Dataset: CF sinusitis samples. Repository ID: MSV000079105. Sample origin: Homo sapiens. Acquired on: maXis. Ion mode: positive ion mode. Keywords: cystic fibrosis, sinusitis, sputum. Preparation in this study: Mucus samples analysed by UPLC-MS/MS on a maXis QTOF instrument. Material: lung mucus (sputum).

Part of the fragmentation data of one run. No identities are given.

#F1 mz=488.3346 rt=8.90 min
BEGIN PEAKS
200.964		27
216.927		46
285.278		32
308.905		26
375.326		28
376.886		29
398.865		26
429.987		36
486.527		30
488.337		100
END PEAKS

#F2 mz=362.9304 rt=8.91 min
BEGIN PEAKS
90.974		100
158.963		38
161.015		44
232.052		25
270.306		47
END PEAKS

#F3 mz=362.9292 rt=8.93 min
BEGIN PEAKS
139.120		31
158.967		100
188.922		29
226.952		55
228.961		35
300.886		75
305.188		39
315.138		28
341.144		28
361.245		31
END PEAKS

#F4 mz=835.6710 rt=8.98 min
BEGIN PEAKS
184.077		88
226.954		29
361.275		27
393.343		22
628.532		22
766.591		58
767.596		37
769.621		26
776.613		45
835.664		100
END PEAKS

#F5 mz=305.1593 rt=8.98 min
BEGIN PEAKS
105.069		100
174.944		69
209.125		69
212.236		87
233.108		57
290.173		75
END PEAKS

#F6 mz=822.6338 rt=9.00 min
BEGIN PEAKS
146.979		14
184.073		100
186.074		15
441.260		13
665.329		18
666.541		13
760.549		14
761.547		14
764.577		12
820.622		17
END PEAKS

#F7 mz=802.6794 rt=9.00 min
BEGIN PEAKS
158.969		8
184.074		100
185.075		14
341.288		9
538.423		10
561.827		9
666.474		11
707.493		8
714.517		8
800.668		10
END PEAKS

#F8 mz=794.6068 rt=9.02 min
BEGIN PEAKS
184.074		100
605.560		21
606.561		53
666.488		33
725.558		62
733.537		21
735.540		46
737.541		21
792.595		26
794.606		55
END PEAKS

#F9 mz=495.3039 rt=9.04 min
BEGIN PEAKS
158.964		13
162.938		14
218.942		15
226.953		15
237.118		14
337.197		15
357.258		19
373.236		17
465.252		14
495.299		100
END PEAKS

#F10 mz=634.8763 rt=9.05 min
BEGIN PEAKS
158.966		27
200.958		32
226.955		100
232.100		32
250.192		26
294.947		29
336.934		27
337.036		25
474.402		28
609.243		27
END PEAKS

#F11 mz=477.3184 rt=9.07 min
BEGIN PEAKS
122.948		41
135.004		55
283.322		39
293.137		29
322.866		38
409.334		96
437.247		75
462.235		36
475.329		100
475.373		30
END PEAKS

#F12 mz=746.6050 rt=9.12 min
BEGIN PEAKS
184.075		100
185.080		6
360.328		9
409.328		15
410.338		6
413.270		12
603.531		9
605.558		15
744.593		9
746.606		8
END PEAKS

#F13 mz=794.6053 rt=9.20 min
BEGIN PEAKS
184.074		100
606.551		29
725.560		19
726.567		19
733.513		14
733.549		20
735.535		14
736.536		28
737.541		15
792.589		28
END PEAKS

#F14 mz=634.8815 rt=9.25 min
BEGIN PEAKS
158.967		28
189.009		12
200.952		13
226.956		100
235.133		14
276.947		15
332.967		17
360.871		14
362.922		21
573.468		15
END PEAKS

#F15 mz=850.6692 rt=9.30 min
BEGIN PEAKS
184.074		100
430.924		33
482.846		27
736.695		27
781.570		40
782.582		62
783.595		33
791.615		36
848.653		47
850.667		47
END PEAKS

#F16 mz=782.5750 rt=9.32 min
BEGIN PEAKS
146.982		45
184.074		100
245.231		24
597.483		24
599.506		29
609.126		16
721.495		41
723.492		17
780.563		48
782.567		56
END PEAKS

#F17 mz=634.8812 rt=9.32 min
BEGIN PEAKS
158.963		33
226.951		100
228.961		12
291.161		13
349.261		12
361.344		13
422.816		11
503.939		14
577.492		12
577.526		14
END PEAKS

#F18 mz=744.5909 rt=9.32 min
BEGIN PEAKS
164.007		13
184.074		100
200.949		11
270.981		7
336.927		9
601.526		8
602.528		8
603.551		7
703.482		7
704.472		8
END PEAKS

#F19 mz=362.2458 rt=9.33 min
BEGIN PEAKS
90.979		26
148.115		28
158.963		79
160.993		11
226.954		25
228.955		18
300.888		21
301.172		21
362.245		100
END PEAKS

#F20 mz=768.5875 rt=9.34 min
BEGIN PEAKS
146.982		17
184.074		100
226.954		31
362.923		10
627.552		13
708.524		9
709.511		21
710.522		9
766.569		8
768.588		31
END PEAKS

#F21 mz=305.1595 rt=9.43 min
BEGIN PEAKS
148.086		16
212.237		57
213.249		100
233.175		48
247.167		45
305.162		66
END PEAKS

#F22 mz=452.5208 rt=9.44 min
BEGIN PEAKS
135.003		10
162.941		8
227.164		10
228.269		9
330.253		9
343.199		10
371.157		11
383.163		10
383.837		9
452.521		100
END PEAKS

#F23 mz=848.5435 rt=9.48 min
BEGIN PEAKS
184.076		13
222.007		12
226.953		17
691.736		10
721.484		29
722.476		11
780.558		100
781.549		67
782.571		15
789.570		11
END PEAKS

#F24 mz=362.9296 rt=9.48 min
BEGIN PEAKS
90.980		49
151.136		54
156.993		68
158.967		100
226.951		68
230.064		70
244.966		43
301.890		55
343.276		47
360.368		46
END PEAKS

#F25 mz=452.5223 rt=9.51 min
BEGIN PEAKS
158.959		6
158.976		5
181.086		5
184.898		7
221.157		6
230.932		5
242.288		5
382.299		6
450.298		6
452.524		100
END PEAKS

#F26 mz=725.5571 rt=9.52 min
BEGIN PEAKS
121.103		28
133.102		24
184.071		40
221.151		26
227.188		29
330.289		26
361.280		56
362.274		100
380.165		26
542.496		47
END PEAKS

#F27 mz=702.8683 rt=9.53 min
BEGIN PEAKS
184.074		100
185.080		11
226.952		91
227.952		11
294.940		25
339.293		17
362.925		11
366.915		11
384.383		12
427.226		10
END PEAKS

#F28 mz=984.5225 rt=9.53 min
BEGIN PEAKS
265.966		22
641.340		23
774.777		27
780.558		100
781.569		44
782.560		58
807.505		27
828.555		23
844.707		23
849.219		24
END PEAKS

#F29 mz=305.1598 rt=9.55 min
BEGIN PEAKS
114.039		97
200.930		100
212.233		80
213.243		64
END PEAKS

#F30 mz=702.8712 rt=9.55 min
BEGIN PEAKS
158.960		13
184.075		100
185.077		10
200.964		7
216.927		7
226.952		54
294.939		8
295.185		10
362.934		19
479.121		7
END PEAKS

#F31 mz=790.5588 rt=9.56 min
BEGIN PEAKS
146.986		27
184.073		100
185.073		33
226.955		30
603.531		25
605.553		49
606.555		64
607.558		26
730.512		23
787.581		23
END PEAKS

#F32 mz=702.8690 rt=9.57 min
BEGIN PEAKS
124.997		11
158.965		18
184.074		100
185.081		14
200.955		17
226.952		52
227.953		11
362.927		22
430.915		11
700.442		12
END PEAKS

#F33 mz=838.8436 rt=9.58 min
BEGIN PEAKS
226.952		100
362.925		98
430.917		53
498.902		42
566.917		38
768.601		44
774.561		42
776.592		43
777.592		53
835.673		77
END PEAKS

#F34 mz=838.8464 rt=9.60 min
BEGIN PEAKS
184.076		23
198.949		23
226.950		42
294.932		26
430.914		100
431.931		26
498.910		22
770.599		29
776.584		29
835.671		42
END PEAKS

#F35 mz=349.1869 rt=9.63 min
BEGIN PEAKS
168.092		34
232.055		20
292.167		28
330.318		22
349.186		100
END PEAKS

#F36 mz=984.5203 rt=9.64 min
BEGIN PEAKS
135.000		32
226.960		42
381.311		34
718.860		32
778.720		32
780.553		79
781.564		100
848.550		80
849.568		34
851.680		39
END PEAKS

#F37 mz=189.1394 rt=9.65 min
BEGIN PEAKS
91.059		53
107.081		43
120.082		40
123.925		47
129.053		49
134.097		100
149.119		94
150.128		43
160.113		48
189.137		61
END PEAKS

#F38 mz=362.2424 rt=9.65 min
BEGIN PEAKS
150.130		16
158.965		33
161.021		18
184.068		18
226.945		16
230.062		17
262.079		22
300.885		22
360.255		17
362.241		100
END PEAKS

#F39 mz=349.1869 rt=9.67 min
BEGIN PEAKS
142.095		21
264.277		19
349.188		100
END PEAKS

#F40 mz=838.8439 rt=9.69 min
BEGIN PEAKS
226.953		44
360.255		24
362.925		39
430.920		100
431.929		34
646.785		24
777.611		26
778.604		31
780.649		26
836.525		32
END PEAKS

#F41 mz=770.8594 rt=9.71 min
BEGIN PEAKS
158.966		8
184.074		100
185.080		8
226.953		37
294.941		7
362.928		8
430.914		13
709.519		9
731.514		11
758.569		6
END PEAKS

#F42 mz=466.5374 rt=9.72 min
BEGIN PEAKS
194.086		10
213.116		9
226.127		8
242.286		10
270.336		10
329.247		9
366.347		10
420.727		11
464.311		10
466.536		100
END PEAKS

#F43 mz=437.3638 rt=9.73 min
BEGIN PEAKS
179.061		83
241.923		67
256.898		70
371.192		100
371.224		88
375.157		69
395.216		89
398.916		72
406.187		88
421.188		73
END PEAKS

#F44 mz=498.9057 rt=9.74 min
BEGIN PEAKS
158.964		100
160.970		11
226.953		35
269.153		12
298.917		9
300.887		11
340.876		11
354.090		9
390.856		11
496.328		10
END PEAKS

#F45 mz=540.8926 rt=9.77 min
BEGIN PEAKS
135.008		28
200.952		100
203.065		16
218.934		17
270.978		32
282.321		14
283.124		13
502.507		15
537.622		25
538.615		32
END PEAKS

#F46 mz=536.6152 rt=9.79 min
BEGIN PEAKS
129.988		21
196.051		12
265.964		12
271.318		13
294.143		12
466.193		15
514.799		14
533.369		12
533.824		15
536.615		100
END PEAKS

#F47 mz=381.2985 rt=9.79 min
BEGIN PEAKS
166.062		22
187.055		22
202.065		21
273.164		22
299.189		23
315.212		100
316.213		35
340.208		22
342.218		59
343.224		26
END PEAKS

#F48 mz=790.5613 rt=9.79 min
BEGIN PEAKS
158.961		23
184.072		100
226.956		38
490.872		24
605.548		50
606.515		24
606.558		38
733.525		33
735.521		36
788.568		34
END PEAKS

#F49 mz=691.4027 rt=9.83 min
BEGIN PEAKS
184.073		17
216.925		35
218.922		11
226.952		25
242.928		13
308.161		12
355.140		13
421.090		11
526.219		11
691.404		100
END PEAKS

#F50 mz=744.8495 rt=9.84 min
BEGIN PEAKS
158.966		33
164.017		21
184.073		100
200.953		53
226.949		36
336.928		61
466.542		21
605.551		21
675.419		24
676.434		22
END PEAKS

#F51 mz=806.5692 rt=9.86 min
BEGIN PEAKS
146.984		42
164.009		39
184.072		100
361.273		37
466.553		39
623.505		52
624.517		34
747.495		42
804.559		37
806.572		79
END PEAKS

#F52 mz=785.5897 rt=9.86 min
BEGIN PEAKS
146.981		11
184.075		100
185.079		8
226.952		10
599.513		6
722.490		9
745.497		6
781.565		8
782.563		16
783.590		7
END PEAKS

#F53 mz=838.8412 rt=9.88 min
BEGIN PEAKS
226.953		58
362.930		37
430.921		100
466.533		31
498.910		25
776.602		31
777.580		30
781.542		27
835.670		42
836.670		25
END PEAKS

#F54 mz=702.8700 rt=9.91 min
BEGIN PEAKS
158.965		15
184.075		39
226.953		100
264.268		12
265.273		19
337.270		24
338.275		13
362.929		27
364.277		23
466.531		12
END PEAKS

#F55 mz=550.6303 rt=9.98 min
BEGIN PEAKS
213.020		13
230.941		11
237.118		11
265.962		11
284.949		13
287.086		12
313.175		10
344.176		11
435.099		10
550.631		100
END PEAKS

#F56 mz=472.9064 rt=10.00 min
BEGIN PEAKS
129.987		19
169.180		18
200.952		100
265.962		24
268.970		22
270.982		22
339.166		18
395.303		18
427.325		22
471.143		18
END PEAKS

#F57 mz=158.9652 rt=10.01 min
BEGIN PEAKS
117.059		43
118.071		51
131.073		63
143.074		32
144.080		43
145.074		71
146.085		100
END PEAKS

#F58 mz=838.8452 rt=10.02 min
BEGIN PEAKS
158.975		26
226.952		100
227.964		23
294.939		39
362.933		74
363.928		34
430.920		61
431.923		26
777.621		26
836.667		23
END PEAKS

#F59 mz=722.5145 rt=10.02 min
BEGIN PEAKS
164.010		74
174.949		50
184.072		49
226.953		100
228.961		60
242.927		44
243.944		64
679.473		70
680.482		69
722.514		79
END PEAKS

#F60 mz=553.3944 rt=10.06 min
BEGIN PEAKS
197.976		17
200.952		18
226.951		24
282.318		17
313.184		100
314.184		23
437.780		18
550.635		50
551.355		19
551.636		71
END PEAKS

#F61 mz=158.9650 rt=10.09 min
BEGIN PEAKS
93.053		21
104.049		30
105.060		31
143.072		25
144.078		27
145.074		28
146.083		100
END PEAKS

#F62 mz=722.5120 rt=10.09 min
BEGIN PEAKS
164.010		48
226.951		68
229.136		26
243.944		30
276.936		25
347.890		24
679.473		100
680.484		55
683.230		26
722.514		34
END PEAKS

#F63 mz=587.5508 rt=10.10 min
BEGIN PEAKS
158.968		18
161.099		15
200.961		17
226.953		24
233.929		15
296.887		13
366.896		17
520.886		16
585.339		18
587.549		100
END PEAKS

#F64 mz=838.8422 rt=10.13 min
BEGIN PEAKS
158.965		28
200.957		30
226.953		63
294.943		28
362.935		75
363.929		26
430.918		100
498.896		55
498.928		31
566.895		27
END PEAKS

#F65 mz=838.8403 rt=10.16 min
BEGIN PEAKS
158.970		30
226.952		48
362.931		96
430.918		100
498.903		53
652.603		24
768.602		24
835.737		24
836.659		31
836.701		27
END PEAKS

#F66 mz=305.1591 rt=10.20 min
BEGIN PEAKS
91.057		31
212.240		29
213.235		26
214.239		9
290.177		28
305.160		100
END PEAKS

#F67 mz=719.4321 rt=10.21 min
BEGIN PEAKS
140.961		39
184.073		61
200.952		40
226.954		69
398.876		60
416.907		42
430.936		50
581.498		40
679.467		43
719.431		100
END PEAKS

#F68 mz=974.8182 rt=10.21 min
BEGIN PEAKS
90.983		42
251.125		48
430.916		100
566.885		74
566.922		50
574.560		42
763.281		46
794.803		42
836.680		87
859.545		42
END PEAKS

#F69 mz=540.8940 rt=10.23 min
BEGIN PEAKS
129.989		22
135.004		38
158.970		12
200.954		100
233.181		13
270.988		19
420.862		16
510.357		13
537.618		15
538.617		21
END PEAKS

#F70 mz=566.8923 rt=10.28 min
BEGIN PEAKS
135.006		5
158.964		29
159.974		5
226.953		100
227.954		12
235.130		5
276.937		5
294.942		5
429.113		5
564.395		5
END PEAKS

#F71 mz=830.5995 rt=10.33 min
BEGIN PEAKS
135.105		8
150.128		100
151.131		20
159.972		5
184.074		11
218.931		5
226.952		6
420.877		8
510.865		5
671.282		5
END PEAKS

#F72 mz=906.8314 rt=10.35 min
BEGIN PEAKS
158.966		19
226.955		61
294.947		29
353.031		21
362.925		33
430.917		100
465.394		18
498.908		63
566.901		36
634.879		24
END PEAKS

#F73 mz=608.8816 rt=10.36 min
BEGIN PEAKS
129.990		16
132.987		16
135.003		29
156.141		15
172.115		15
200.954		100
226.954		16
267.139		16
270.979		19
566.469		14
END PEAKS

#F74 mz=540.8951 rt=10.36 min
BEGIN PEAKS
129.986		27
132.987		16
133.987		14
135.003		21
158.956		17
200.954		100
237.109		14
254.288		29
334.855		14
359.892		15
END PEAKS

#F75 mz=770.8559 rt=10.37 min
BEGIN PEAKS
94.067		10
164.076		10
184.074		40
200.955		11
226.952		100
362.928		52
430.917		35
431.920		10
704.443		10
731.524		12
END PEAKS

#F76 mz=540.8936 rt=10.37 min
BEGIN PEAKS
115.038		20
135.003		43
197.975		37
200.954		100
265.966		24
277.931		21
283.332		20
301.877		19
320.200		20
420.862		22
END PEAKS

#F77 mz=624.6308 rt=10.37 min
BEGIN PEAKS
200.953		15
216.924		14
226.954		45
265.962		23
311.300		36
312.297		19
340.365		28
341.378		16
498.841		14
624.632		100
END PEAKS

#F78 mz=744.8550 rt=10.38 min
BEGIN PEAKS
164.007		43
184.077		49
200.953		94
226.954		75
265.971		48
333.956		35
336.927		100
362.932		40
469.939		34
705.482		69
END PEAKS

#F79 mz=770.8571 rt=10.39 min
BEGIN PEAKS
158.962		10
184.075		31
185.074		7
226.953		100
294.940		15
362.926		39
363.933		7
430.916		26
730.486		6
766.545		8
END PEAKS

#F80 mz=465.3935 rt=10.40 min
BEGIN PEAKS
191.029		71
195.057		95
227.959		100
241.920		83
322.894		90
331.205		87
338.305		84
404.188		89
463.233		87
463.267		81
END PEAKS

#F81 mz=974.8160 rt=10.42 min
BEGIN PEAKS
159.972		28
226.954		100
293.928		31
430.919		76
498.905		58
566.897		99
634.873		34
797.251		31
838.616		31
973.254		30
END PEAKS

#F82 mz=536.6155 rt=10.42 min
BEGIN PEAKS
129.989		65
158.972		27
197.974		55
200.949		23
265.967		67
289.150		24
402.214		27
433.129		23
500.300		24
536.618		100
END PEAKS

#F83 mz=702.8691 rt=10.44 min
BEGIN PEAKS
158.967		12
184.074		9
226.953		100
226.985		7
266.976		8
294.943		21
337.274		9
338.285		9
362.930		38
441.172		9
END PEAKS

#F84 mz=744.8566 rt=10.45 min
BEGIN PEAKS
135.005		19
146.986		17
162.946		18
184.071		40
200.954		100
226.957		33
270.985		16
336.926		24
430.932		15
558.977		15
END PEAKS

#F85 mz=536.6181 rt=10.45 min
BEGIN PEAKS
128.958		22
129.991		33
135.003		25
158.962		25
160.975		25
195.071		24
226.946		35
370.886		21
470.906		22
536.614		100
END PEAKS

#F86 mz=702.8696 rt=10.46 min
BEGIN PEAKS
105.069		6
158.968		6
184.076		16
226.953		100
227.958		12
294.941		11
339.296		5
362.930		21
430.913		8
435.904		6
END PEAKS

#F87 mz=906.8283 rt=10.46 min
BEGIN PEAKS
226.952		100
294.937		29
345.200		25
362.925		53
430.915		96
498.902		69
566.891		28
595.814		24
634.883		31
752.755		23
END PEAKS

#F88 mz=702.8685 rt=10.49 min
BEGIN PEAKS
158.965		19
194.083		7
200.955		7
226.952		100
294.942		22
337.277		11
339.294		16
362.931		35
382.890		10
430.919		23
END PEAKS

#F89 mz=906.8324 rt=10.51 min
BEGIN PEAKS
226.949		58
362.930		63
430.921		100
431.925		34
475.148		27
498.897		69
499.908		31
566.895		34
612.327		28
633.797		30
END PEAKS

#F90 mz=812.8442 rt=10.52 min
BEGIN PEAKS
150.127		100
184.076		17
226.955		22
406.950		19
472.913		22
474.943		16
540.892		20
542.919		15
809.596		17
810.593		19
END PEAKS

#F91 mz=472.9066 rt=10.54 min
BEGIN PEAKS
123.038		34
129.987		42
135.003		63
150.930		34
156.988		37
200.956		100
203.102		34
226.948		37
388.323		35
471.333		62
END PEAKS

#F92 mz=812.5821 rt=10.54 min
BEGIN PEAKS
150.128		69
216.168		48
226.949		100
469.915		49
472.910		81
474.938		53
540.906		63
780.576		52
810.610		52
812.577		86
END PEAKS

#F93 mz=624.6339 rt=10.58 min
BEGIN PEAKS
158.965		37
200.954		40
216.925		32
226.952		46
279.982		21
310.938		20
311.294		21
340.356		38
621.413		29
624.631		100
END PEAKS

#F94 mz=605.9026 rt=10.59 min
BEGIN PEAKS
158.965		33
197.083		24
200.956		96
219.096		24
226.954		100
265.966		35
336.929		23
378.925		23
401.137		32
426.334		27
END PEAKS

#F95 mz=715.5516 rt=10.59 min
BEGIN PEAKS
158.966		43
226.954		100
242.933		39
246.939		42
378.920		45
398.880		43
447.903		38
534.864		40
647.559		90
648.565		49
END PEAKS

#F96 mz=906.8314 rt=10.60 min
BEGIN PEAKS
200.955		18
216.933		20
226.955		99
294.940		24
362.928		70
430.920		100
439.877		20
498.904		52
634.878		18
711.775		20
END PEAKS

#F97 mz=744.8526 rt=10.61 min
BEGIN PEAKS
158.965		56
200.121		30
200.955		100
226.952		82
239.967		30
272.125		33
336.932		65
404.912		52
472.914		41
548.822		28
END PEAKS

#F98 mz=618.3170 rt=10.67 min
BEGIN PEAKS
226.956		10
315.058		22
317.058		12
333.070		53
335.066		21
521.227		100
522.227		36
523.224		40
524.231		24
577.297		15
END PEAKS

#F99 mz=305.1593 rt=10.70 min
BEGIN PEAKS
68.035		6
91.055		44
212.235		100
213.242		58
233.126		41
235.026		51
289.177		45
305.158		42
END PEAKS

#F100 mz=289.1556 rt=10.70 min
BEGIN PEAKS
125.994		70
136.985		47
150.132		100
151.121		87
199.066		27
219.980		73
226.741		10
233.102		85
267.057		58
END PEAKS
